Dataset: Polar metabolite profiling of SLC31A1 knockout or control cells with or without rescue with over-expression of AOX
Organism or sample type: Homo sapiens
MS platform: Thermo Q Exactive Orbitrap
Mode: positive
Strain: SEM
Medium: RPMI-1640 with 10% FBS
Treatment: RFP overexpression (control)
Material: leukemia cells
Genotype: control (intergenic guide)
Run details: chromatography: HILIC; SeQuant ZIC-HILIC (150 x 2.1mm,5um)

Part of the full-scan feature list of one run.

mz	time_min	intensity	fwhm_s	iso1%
232.101	3.63	5.2e4	22	-
380.035	3.63	3.4e4	13	-
272.088	3.63	2.8e4	12	-
230.066	3.65	1.9e5	21	-
150.113	3.65	8.9e4	13	-
400.242	3.65	2.7e4	16	-
241.071	3.65	2.5e4	6	-
869.938	3.68	9.4e4	145	-
268.104	3.68	7.3e4	22	-
229.118	3.68	6.5e4	28	-
252.108	3.68	3.9e4	19	-
182.091	3.68	2.8e4	24	-
445.935	3.70	6.7e4	19	-
248.113	3.70	3.5e4	19	-
90.547	3.70	3.3e4	22	-
447.012	3.70	2.9e4	15	-
243.098	3.73	3.1e4	21	-
237.196	3.73	2.9e4	34	-
319.020	3.73	2.6e4	10	-
173.064	3.75	4.9e4	22	-
100.076	3.75	3.7e4	84	-
197.129	3.75	3.5e4	24	-
502.004	3.75	3.2e4	16	-
154.044	3.75	3.1e4	73	-
294.116	3.75	2.4e4	21	-
151.087	3.78	1.6e5	55	-
179.082	3.78	8.5e4	24	-
270.097	3.78	6.8e4	28	-
243.061	3.78	3.6e4	86	-
272.186	3.78	3.0e4	22	-
206.083	3.78	2.9e4	16	-
377.165	3.78	2.9e4	34	-
203.062	3.78	2.8e4	25	-
322.294	3.78	2.6e4	18	-
230.102	3.80	3.1e4	38	-
446.002	3.83	1.3e5	27	-
414.028	3.83	1.2e5	49	-
810.003	3.83	7.3e4	12	-
265.063	3.83	6.1e4	28	-
413.776	3.83	4.2e4	30	-
335.006	3.83	3.7e4	15	-
482.404	3.83	3.5e4	102	-
287.124	3.83	3.2e4	21	-
536.166	3.83	3.2e4	24	-
260.084	3.83	2.9e4	16	-
193.163	3.83	2.6e4	13	-
369.109	3.85	3.9e4	19	-
120.056	3.85	2.5e4	18	-
445.108	3.88	5.9e4	46	-
257.186	3.88	4.3e4	27	-
438.377	3.88	2.9e4	13	-
258.061	3.88	2.7e4	16	-
257.063	3.90	1.2e5	61	-
871.936	3.90	3.1e4	27	-
90.547	3.90	3.1e4	18	-
664.455	3.90	2.9e4	12	-
257.055	3.90	2.9e4	9	-
269.077	3.93	5.5e4	19	-
144.175	3.93	3.9e4	44	-
185.165	3.93	2.9e4	33	-
168.089	3.93	2.4e4	19	-
157.097	3.95	3.2e5	22	-
257.091	3.95	1.0e5	53	-
90.218	3.95	3.3e4	21	-
256.965	3.95	3.3e4	21	-
172.097	3.95	3.2e4	27	-
169.061	3.95	3.0e4	19	-
350.985	3.95	2.7e4	12	-
259.081	3.97	2.2e5	59	-
257.089	3.97	8.9e4	47	-
844.941	3.97	4.8e4	40	-
384.294	3.97	3.6e4	9	-
256.969	3.97	3.5e4	24	-
205.090	3.97	2.8e4	18	-
178.036	3.97	2.6e4	41	-
202.071	4.00	6.9e4	27	-
809.894	4.00	3.2e4	7	-
445.050	4.00	2.9e4	12	-
167.034	4.00	2.7e4	37	-
303.070	4.00	2.5e4	7	-
215.103	4.02	1.1e5	73	-
810.002	4.02	1.1e5	22	-
131.053	4.02	3.0e4	12	-
155.107	4.02	2.9e4	18	-
327.118	4.02	2.8e4	10	-
536.167	4.02	2.7e4	67	-
262.201	4.07	3.9e4	21	-
492.985	4.07	2.8e4	41	-
240.152	4.07	2.6e4	12	-
167.154	4.07	2.6e4	10	-
287.095	4.07	2.5e4	19	-
186.149	4.07	2.3e4	15	-
158.190	4.10	4.8e4	34	-
403.304	4.10	3.4e4	67	-
187.096	4.10	3.1e4	19	-
156.102	4.10	2.8e4	22	-
110.060	4.10	2.5e4	24	-
428.949	4.12	3.7e4	6	-
126.074	4.12	2.6e4	13	-
403.004	4.12	2.6e4	24	-
